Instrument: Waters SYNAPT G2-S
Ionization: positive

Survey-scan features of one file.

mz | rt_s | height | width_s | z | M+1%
126.960 | 522 | 2.3e3 | 106 | - | -
361.166 | 526 | 1.6e3 | 34 | - | -
706.425 | 543 | 3.0e3 | 30 | - | -
820.453 | 547 | 2.9e3 | 30 | - | -
678.391 | 547 | 2.8e3 | 18 | - | -
746.417 | 547 | 2.5e3 | 57 | - | -
734.419 | 547 | 1.6e3 | 27 | - | -
784.433 | 556 | 2.1e3 | 16 | - | -
361.165 | 556 | 1.7e3 | 18 | - | -
601.514 | 565 | 2.8e3 | 44 | - | -
758.456 | 565 | 2.0e3 | 42 | - | -
531.254 | 568 | 2.9e3 | 43 | - | -
802.474 | 568 | 2.6e3 | 43 | - | -
443.270 | 568 | 2.5e3 | 30 | - | -
816.544 | 568 | 2.4e3 | 25 | - | -
497.342 | 577 | 1.9e3 | 34 | - | -
836.499 | 582 | 3.0e3 | 30 | - | -
768.434 | 582 | 2.7e3 | 26 | - | -
559.391 | 582 | 2.5e3 | 17 | - | -
826.479 | 582 | 2.5e3 | 34 | - | -
824.610 | 582 | 1.7e3 | 42 | - | -
575.280 | 582 | 1.7e3 | 21 | - | -
261.109 | 582 | 1.4e3 | 29 | - | -
828.491 | 586 | 3.0e3 | 47 | - | -
689.552 | 586 | 2.0e3 | 21 | - | -
123.055 | 586 | 1.5e3 | 38 | - | -
834.481 | 590 | 3.0e3 | 16 | - | -
818.560 | 590 | 2.4e3 | 42 | - | -
756.478 | 590 | 2.4e3 | 16 | - | -
842.495 | 590 | 2.3e3 | 12 | - | -
819.566 | 590 | 2.1e3 | 16 | - | -
789.512 | 590 | 1.5e3 | 55 | - | -
773.512 | 590 | 1.1e3 | 33 | - | -
135.117 | 595 | 2.4e3 | 17 | - | -
772.506 | 603 | 2.5e3 | 46 | - | -
706.533 | 603 | 1.7e3 | 17 | - | -
782.046 | 615 | 2.7e3 | 24 | 1 | 26
759.484 | 615 | 8.7e2 | 49 | 2 | 81
813.531 | 615 | 7.7e2 | 46 | - | -
794.491 | 619 | 3.0e3 | 24 | - | -
833.576 | 619 | 2.8e3 | 24 | - | -
845.540 | 619 | 1.6e3 | 20 | - | -
821.506 | 619 | 1.5e3 | 41 | - | -
844.508 | 624 | 2.3e3 | 25 | - | -
788.517 | 624 | 1.8e3 | 36 | - | -
829.523 | 624 | 1.2e3 | 29 | - | -
772.523 | 627 | 2.8e3 | 29 | - | -
756.529 | 627 | 2.7e3 | 24 | - | -
778.472 | 627 | 1.1e3 | 25 | - | -
831.547 | 627 | 9.0e2 | 29 | - | -
788.532 | 632 | 2.7e3 | 32 | 1 | 60
762.500 | 632 | 1.3e3 | 94 | - | -
382.314 | 632 | 1.0e3 | 151 | - | -
236.167 | 635 | 7.3e2 | 37 | - | -
649.409 | 640 | 1.8e3 | 12 | - | -
812.546 | 640 | 1.6e3 | 17 | - | -
659.482 | 640 | 1.4e3 | 15 | - | -
601.515 | 640 | 1.0e3 | 54 | - | -
686.552 | 640 | 9.7e2 | 134 | - | -
774.518 | 640 | 9.3e2 | 52 | - | -
213.145 | 640 | 8.1e2 | 29 | - | -
166.098 | 640 | 6.8e2 | 20 | - | -
671.565 | 640 | 5.9e2 | 20 | - | -
326.376 | 640 | 5.1e2 | 17 | - | -
273.093 | 644 | 1.3e3 | 90 | - | -
834.530 | 644 | 1.3e3 | 61 | - | -
818.554 | 644 | 1.0e3 | 37 | - | -
133.063 | 644 | 6.5e2 | 20 | - | -
110.071 | 644 | 6.4e2 | 24 | - | -
150.102 | 644 | 6.2e2 | 20 | - | -
164.118 | 644 | 5.4e2 | 20 | - | -
125.091 | 644 | 4.9e2 | 20 | - | -
280.097 | 644 | 4.3e2 | 20 | - | -
337.104 | 644 | 4.1e2 | 17 | - | -
811.594 | 647 | 2.5e3 | 32 | - | -
796.579 | 647 | 2.2e3 | 28 | 1 | 56
173.078 | 652 | 2.1e3 | 146 | - | -
215.125 | 652 | 2.0e3 | 137 | - | -
233.077 | 652 | 5.6e2 | 20 | - | -
130.065 | 652 | 5.1e2 | 24 | - | -
826.523 | 656 | 9.3e2 | 24 | - | -
798.533 | 660 | 1.7e3 | 40 | - | -
836.537 | 664 | 3.0e3 | 17 | - | -
774.547 | 664 | 9.7e2 | 20 | - | -
747.491 | 664 | 7.2e2 | 32 | - | -
775.561 | 669 | 1.9e3 | 37 | 1 | 51
830.508 | 669 | 1.8e3 | 25 | - | -
806.514 | 669 | 1.7e3 | 20 | - | -
815.539 | 669 | 1.7e3 | 29 | - | -
840.571 | 669 | 1.2e3 | 45 | 1 | 81
687.544 | 669 | 7.2e2 | 49 | - | -
774.594 | 669 | 6.6e2 | 60 | - | -
441.295 | 672 | 2.5e3 | 24 | - | -
798.564 | 672 | 1.2e3 | 44 | 1 | 48
791.567 | 676 | 1.3e3 | 12 | - | -
802.536 | 676 | 6.4e2 | 32 | - | -
125.107 | 681 | 1.4e3 | 163 | - | -
838.533 | 681 | 1.1e3 | 61 | - | -
688.565 | 681 | 6.2e2 | 37 | - | -
123.091 | 684 | 1.4e3 | 212 | - | -
774.564 | 684 | 1.3e3 | 17 | - | -
711.565 | 684 | 9.6e2 | 41 | - | -
230.142 | 684 | 8.6e2 | 37 | - | -
742.525 | 684 | 8.1e2 | 20 | - | -
710.631 | 684 | 7.7e2 | 78 | - | -
810.494 | 684 | 6.6e2 | 52 | - | -
150.127 | 684 | 4.4e2 | 33 | - | -
822.560 | 689 | 2.3e3 | 65 | - | -
685.553 | 689 | 1.9e3 | 17 | - | -
801.514 | 689 | 1.6e3 | 50 | - | -
772.543 | 689 | 1.4e3 | 20 | - | -
786.497 | 689 | 6.3e2 | 32 | - | -
813.525 | 689 | 6.1e2 | 73 | - | -
215.089 | 689 | 6.0e2 | 80 | - | -
175.132 | 689 | 5.4e2 | 85 | - | -
377.119 | 689 | 5.2e2 | 93 | - | -
828.489 | 689 | 5.1e2 | 37 | - | -
192.137 | 689 | 5.0e2 | 85 | - | -
290.073 | 689 | 4.3e2 | 65 | - | -
157.083 | 689 | 3.9e2 | 60 | - | -
659.388 | 693 | 1.2e3 | 28 | - | -
733.544 | 693 | 1.0e3 | 25 | - | -
335.123 | 693 | 9.4e2 | 78 | - | -
213.145 | 693 | 8.1e2 | 57 | - | -
245.099 | 693 | 7.6e2 | 78 | - | -
817.487 | 693 | 7.4e2 | 28 | - | -
845.543 | 693 | 6.6e2 | 32 | - | -
139.098 | 693 | 5.7e2 | 73 | - | -
165.138 | 693 | 5.2e2 | 28 | - | -
164.118 | 693 | 5.0e2 | 25 | - | -
217.104 | 697 | 2.8e3 | 137 | - | -
796.517 | 697 | 2.0e3 | 15 | - | -
687.558 | 697 | 1.6e3 | 33 | - | -
613.477 | 697 | 1.6e3 | 12 | - | -
520.351 | 697 | 1.1e3 | 33 | - | -
710.640 | 697 | 1.0e3 | 20 | 1 | 63
816.560 | 697 | 9.0e2 | 61 | - | -
370.354 | 697 | 8.4e2 | 50 | - | -
243.120 | 697 | 7.2e2 | 85 | - | -
405.170 | 697 | 6.5e2 | 77 | - | -
236.167 | 697 | 6.3e2 | 117 | - | -
280.096 | 697 | 6.2e2 | 37 | - | -
839.644 | 697 | 4.9e2 | 57 | - | -
830.516 | 701 | 1.1e3 | 28 | - | -
136.022 | 701 | 8.2e2 | 93 | - | -
787.574 | 701 | 6.8e2 | 15 | - | -
763.510 | 704 | 1.7e3 | 20 | 1 | 66
845.495 | 704 | 1.6e3 | 17 | - | -
816.488 | 704 | 1.3e3 | 44 | - | -
823.563 | 704 | 9.3e2 | 33 | - | -
261.130 | 704 | 7.1e2 | 139 | - | -
825.571 | 704 | 4.2e2 | 57 | - | -
754.539 | 709 | 2.3e3 | 17 | 1 | 50
705.482 | 709 | 2.2e3 | 17 | - | -
844.541 | 709 | 1.4e3 | 82 | - | -
767.458 | 709 | 1.2e3 | 45 | 1 | 43
838.563 | 709 | 7.7e2 | 37 | - | -
780.503 | 709 | 6.1e2 | 28 | - | -
795.566 | 709 | 5.0e2 | 20 | - | -
835.612 | 709 | 4.2e2 | 15 | - | -
825.543 | 709 | 3.8e2 | 37 | - | -
139.087 | 709 | 3.6e2 | 50 | - | -
793.475 | 713 | 2.1e3 | 17 | - | -
746.565 | 713 | 1.4e3 | 44 | - | -
839.535 | 713 | 1.2e3 | 17 | - | -
311.255 | 713 | 5.6e2 | 73 | - | -
399.248 | 713 | 3.6e2 | 97 | - | -
754.531 | 717 | 2.7e3 | 28 | 1 | 43
776.515 | 717 | 1.8e3 | 28 | - | -
798.555 | 717 | 1.2e3 | 77 | - | -
138.102 | 717 | 9.7e2 | 158 | - | -
792.489 | 717 | 7.8e2 | 25 | - | -
233.078 | 717 | 5.6e2 | 78 | - | -
788.504 | 717 | 4.6e2 | 37 | - | -
231.121 | 717 | 4.5e2 | 41 | - | -
125.071 | 717 | 4.1e2 | 32 | - | -
179.064 | 721 | 2.2e3 | 150 | - | -
796.527 | 721 | 2.0e3 | 37 | - | -
772.580 | 721 | 1.7e3 | 53 | 1 | 58
836.508 | 721 | 7.5e2 | 41 | - | -
301.074 | 721 | 5.9e2 | 44 | - | -
497.277 | 721 | 5.0e2 | 25 | - | -
178.134 | 721 | 4.0e2 | 32 | - | -
836.609 | 726 | 1.7e3 | 65 | 1 | 40
273.166 | 726 | 1.6e3 | 184 | - | -
800.574 | 726 | 1.3e3 | 20 | - | -
772.569 | 726 | 1.1e3 | 57 | 1 | 41
786.600 | 726 | 9.1e2 | 33 | - | -
729.562 | 726 | 8.5e2 | 17 | - | -
819.591 | 726 | 8.5e2 | 24 | - | -
702.527 | 726 | 7.5e2 | 65 | - | -
773.503 | 726 | 6.8e2 | 37 | - | -
767.533 | 726 | 6.0e2 | 37 | - | -
114.091 | 726 | 5.3e2 | 88 | - | -
761.563 | 726 | 4.8e2 | 20 | - | -
810.544 | 726 | 3.9e2 | 37 | - | -
226.158 | 726 | 3.8e2 | 28 | - | -
180.112 | 726 | 3.8e2 | 48 | - | -
774.603 | 726 | 3.4e2 | 32 | - | -
708.624 | 729 | 2.0e3 | 85 | - | -
174.127 | 729 | 1.3e3 | 204 | - | -
820.525 | 729 | 1.0e3 | 40 | - | -
111.092 | 729 | 1.0e3 | 25 | - | -
257.135 | 729 | 9.6e2 | 73 | - | -
187.125 | 729 | 8.8e2 | 53 | - | -
703.539 | 729 | 8.2e2 | 81 | - | -
836.518 | 729 | 7.8e2 | 32 | - | -
144.080 | 729 | 7.2e2 | 98 | - | -
810.528 | 729 | 6.8e2 | 60 | - | -
777.516 | 729 | 6.8e2 | 48 | - | -
834.578 | 733 | 2.0e3 | 41 | - | -
772.586 | 733 | 9.9e2 | 73 | - | -
773.590 | 733 | 8.2e2 | 15 | - | -
790.569 | 733 | 6.6e2 | 48 | - | -
842.594 | 733 | 6.3e2 | 33 | - | -
164.118 | 733 | 5.7e2 | 45 | - | -
787.664 | 733 | 5.0e2 | 32 | - | -
784.489 | 733 | 4.6e2 | 32 | - | -
421.145 | 733 | 3.8e2 | 45 | - | -
689.468 | 737 | 1.1e3 | 12 | - | -
148.087 | 737 | 1.1e3 | 88 | - | -
710.646 | 737 | 1.0e3 | 32 | - | -
213.146 | 737 | 9.1e2 | 48 | - | -
838.621 | 737 | 6.5e2 | 60 | - | -
326.376 | 737 | 5.3e2 | 113 | - | -
812.551 | 737 | 4.3e2 | 32 | - | -
355.284 | 737 | 3.8e2 | 25 | - | -
733.538 | 737 | 3.8e2 | 52 | - | -
179.117 | 737 | 3.4e2 | 45 | - | -
843.581 | 737 | 3.1e2 | 15 | - | -
814.531 | 741 | 2.7e3 | 25 | - | -
826.538 | 741 | 2.7e3 | 28 | - | -
261.109 | 741 | 1.4e3 | 45 | - | -
762.501 | 741 | 1.3e3 | 61 | - | -
767.545 | 741 | 5.3e2 | 48 | - | -
795.569 | 741 | 5.2e2 | 23 | - | -
801.583 | 741 | 5.1e2 | 28 | - | -
742.538 | 741 | 4.7e2 | 40 | - | -
840.540 | 746 | 1.5e3 | 40 | - | -
792.560 | 746 | 1.3e3 | 52 | - | -
109.076 | 746 | 8.3e2 | 57 | - | -
812.507 | 746 | 7.6e2 | 52 | - | -
719.518 | 746 | 5.2e2 | 20 | - | -
703.572 | 746 | 3.9e2 | 60 | - | -
726.555 | 746 | 3.9e2 | 52 | - | -
575.500 | 746 | 3.7e2 | 45 | - | -
153.113 | 746 | 3.5e2 | 65 | - | -
819.565 | 749 | 1.6e3 | 25 | 1 | 39
774.566 | 749 | 1.2e3 | 48 | - | -
813.597 | 749 | 1.1e3 | 28 | - | -
130.065 | 749 | 7.8e2 | 52 | - | -
150.102 | 749 | 7.3e2 | 90 | - | -
762.489 | 749 | 6.8e2 | 37 | - | -
697.550 | 749 | 6.5e2 | 17 | - | -
711.553 | 749 | 5.1e2 | 28 | - | -
103.076 | 749 | 4.9e2 | 28 | - | -
712.558 | 749 | 4.9e2 | 25 | - | -
823.663 | 749 | 4.3e2 | 25 | - | -
694.606 | 754 | 2.8e3 | 15 | 1 | 59
687.505 | 754 | 2.8e3 | 15 | 1 | 52
713.521 | 754 | 2.3e3 | 28 | 1 | 53
125.082 | 754 | 2.2e3 | 146 | - | -
685.546 | 754 | 1.9e3 | 129 | - | -
701.521 | 754 | 1.6e3 | 52 | - | -
788.516 | 754 | 1.2e3 | 53 | 1 | 53
137.107 | 754 | 1.1e3 | 65 | - | -
709.627 | 754 | 9.7e2 | 85 | - | -
823.650 | 754 | 8.5e2 | 33 | - | -
759.428 | 754 | 8.3e2 | 15 | 1 | 60
840.626 | 754 | 7.9e2 | 48 | - | -
846.728 | 754 | 7.7e2 | 37 | - | -
383.328 | 754 | 7.4e2 | 33 | - | -
836.534 | 754 | 5.8e2 | 48 | - | -
842.580 | 754 | 5.3e2 | 45 | - | -
800.461 | 754 | 4.9e2 | 28 | - | -
133.076 | 754 | 4.9e2 | 32 | - | -
738.498 | 754 | 4.9e2 | 57 | - | -
149.107 | 754 | 4.7e2 | 40 | - | -
837.610 | 754 | 4.7e2 | 77 | - | -
780.489 | 754 | 4.3e2 | 33 | - | -
165.139 | 754 | 3.8e2 | 65 | - | -
743.458 | 757 | 2.0e3 | 20 | 1 | 38
790.519 | 757 | 1.9e3 | 24 | - | -
666.575 | 757 | 1.3e3 | 20 | - | -
790.537 | 757 | 9.7e2 | 73 | - | -
354.284 | 757 | 7.3e2 | 100 | - | -
150.127 | 757 | 6.1e2 | 48 | - | -
767.526 | 757 | 4.1e2 | 37 | - | -
824.571 | 761 | 8.0e2 | 110 | - | -
835.587 | 766 | 1.9e3 | 32 | 1 | 48
826.587 | 766 | 5.3e2 | 25 | - | -
808.078 | 766 | 5.0e2 | 37 | - | -
806.681 | 769 | 6.7e2 | 28 | 1 | 65
806.478 | 769 | 5.4e2 | 25 | - | -
332.330 | 769 | 4.6e2 | 82 | - | -
807.976 | 769 | 4.0e2 | 17 | - | -
796.490 | 774 | 1.1e3 | 32 | - | -
646.478 | 774 | 6.4e2 | 28 | - | -
806.726 | 774 | 6.3e2 | 37 | - | -
812.532 | 774 | 5.8e2 | 32 | - | -
811.524 | 774 | 4.7e2 | 33 | - | -
746.465 | 774 | 3.6e2 | 28 | - | -
139.123 | 777 | 5.0e2 | 118 | - | -
808.000 | 777 | 4.9e2 | 24 | - | -
807.247 | 777 | 3.5e2 | 17 | - | -
809.264 | 777 | 2.6e2 | 21 | - | -
808.186 | 782 | 7.7e2 | 20 | - | -
807.048 | 782 | 6.4e2 | 20 | - | -
831.060 | 782 | 6.1e2 | 32 | - | -
368.423 | 782 | 5.4e2 | 97 | - | -
776.570 | 782 | 4.8e2 | 20 | - | -
807.471 | 782 | 4.7e2 | 28 | - | -
149.082 | 782 | 4.3e2 | 20 | - | -
843.060 | 782 | 3.6e2 | 25 | - | -
815.696 | 782 | 2.3e2 | 25 | - | -
421.143 | 786 | 6.4e2 | 24 | - | -
645.470 | 786 | 4.6e2 | 17 | - | -
763.604 | 786 | 4.5e2 | 25 | - | -
102.128 | 789 | 1.0e3 | 20 | - | -
708.622 | 789 | 9.4e2 | 25 | - | -
128.143 | 794 | 2.0e3 | 17 | - | -
165.113 | 794 | 1.2e3 | 17 | - | -
722.633 | 794 | 7.6e2 | 15 | - | -
189.113 | 794 | 6.8e2 | 15 | - | -
217.104 | 798 | 2.6e3 | 38 | - | -
173.078 | 798 | 2.0e3 | 26 | - | -
194.118 | 798 | 1.8e3 | 26 | - | -
122.096 | 798 | 1.6e3 | 17 | - | -
317.119 | 798 | 1.5e3 | 20 | - | -
213.111 | 798 | 1.4e3 | 17 | - | -
812.616 | 798 | 1.1e3 | 46 | - | -
369.350 | 803 | 2.2e3 | 29 | - | -
807.499 | 803 | 1.4e3 | 22 | - | -
832.519 | 803 | 1.4e3 | 29 | - | -
133.064 | 811 | 2.2e3 | 29 | - | -
543.167 | 815 | 2.7e3 | 16 | - | -
127.979 | 815 | 1.7e3 | 24 | - | -
527.195 | 815 | 1.7e3 | 16 | - | -
197.894 | 815 | 1.3e3 | 20 | - | -
545.168 | 815 | 1.0e3 | 12 | - | -
116.975 | 819 | 1.7e3 | 29 | - | -
215.888 | 823 | 2.3e3 | 20 | - | -
243.884 | 823 | 2.2e3 | 20 | - | -
197.916 | 823 | 2.2e3 | 17 | - | -
291.864 | 823 | 1.8e3 | 28 | - | -
239.888 | 823 | 1.8e3 | 24 | - | -
273.855 | 823 | 1.6e3 | 17 | - | -
200.857 | 823 | 1.3e3 | 17 | - | -
225.910 | 823 | 1.2e3 | 17 | - | -
229.860 | 823 | 9.3e2 | 17 | - | -
217.884 | 823 | 7.8e2 | 20 | - | -
160.949 | 823 | 5.7e2 | 21 | - | -
131.974 | 823 | 4.8e2 | 33 | - | -
293.853 | 827 | 2.0e3 | 12 | - | -
264.870 | 827 | 4.0e2 | 28 | - | -
258.885 | 832 | 2.6e3 | 45 | - | -
408.785 | 832 | 1.1e3 | 45 | - | -
223.872 | 832 | 4.9e2 | 32 | - | -
313.805 | 832 | 4.7e2 | 24 | - | -
318.792 | 832 | 4.3e2 | 24 | - | -
276.894 | 832 | 3.1e2 | 41 | - | -
106.993 | 832 | 2.9e2 | 40 | - | -
217.859 | 835 | 2.2e3 | 60 | - | -
136.463 | 835 | 7.6e2 | 36 | - | -
145.930 | 835 | 7.5e2 | 48 | - | -
363.786 | 835 | 7.0e2 | 28 | - | -
149.956 | 835 | 7.0e2 | 24 | - | -
185.892 | 835 | 7.0e2 | 45 | - | -
214.898 | 835 | 4.5e2 | 32 | - | -
127.457 | 835 | 4.4e2 | 25 | - | -
215.902 | 835 | 4.1e2 | 33 | - | -
112.978 | 835 | 4.1e2 | 53 | - | -
226.897 | 835 | 4.1e2 | 45 | - | -
253.854 | 835 | 2.6e2 | 48 | - | -
190.871 | 835 | 2.4e2 | 25 | - | -
135.992 | 840 | 1.8e3 | 50 | - | -
295.836 | 840 | 1.3e3 | 48 | - | -
196.411 | 840 | 6.8e2 | 48 | - | -
201.864 | 840 | 6.2e2 | 53 | - | -
171.420 | 840 | 5.6e2 | 28 | - | -
131.968 | 840 | 5.4e2 | 28 | - | -
339.828 | 840 | 5.1e2 | 23 | - | -
124.976 | 840 | 4.5e2 | 65 | - | -
379.783 | 840 | 3.9e2 | 28 | - | -
155.974 | 840 | 3.6e2 | 61 | - | -
115.939 | 840 | 3.6e2 | 20 | - | -
322.888 | 840 | 3.4e2 | 52 | - | -
233.875 | 840 | 3.4e2 | 36 | - | -
252.873 | 840 | 3.2e2 | 20 | - | -
249.397 | 840 | 2.7e2 | 32 | - | -
234.862 | 844 | 2.6e3 | 45 | - | -
411.754 | 844 | 2.5e3 | 45 | - | -
348.886 | 844 | 1.5e3 | 36 | - | -
173.869 | 844 | 1.0e3 | 45 | - | -
392.814 | 844 | 9.7e2 | 28 | - | -
240.391 | 844 | 8.2e2 | 32 | - | -
210.408 | 844 | 8.2e2 | 28 | - | -
240.894 | 844 | 7.5e2 | 36 | - | -
165.921 | 844 | 6.3e2 | 43 | - | -
210.942 | 844 | 6.1e2 | 68 | - | -
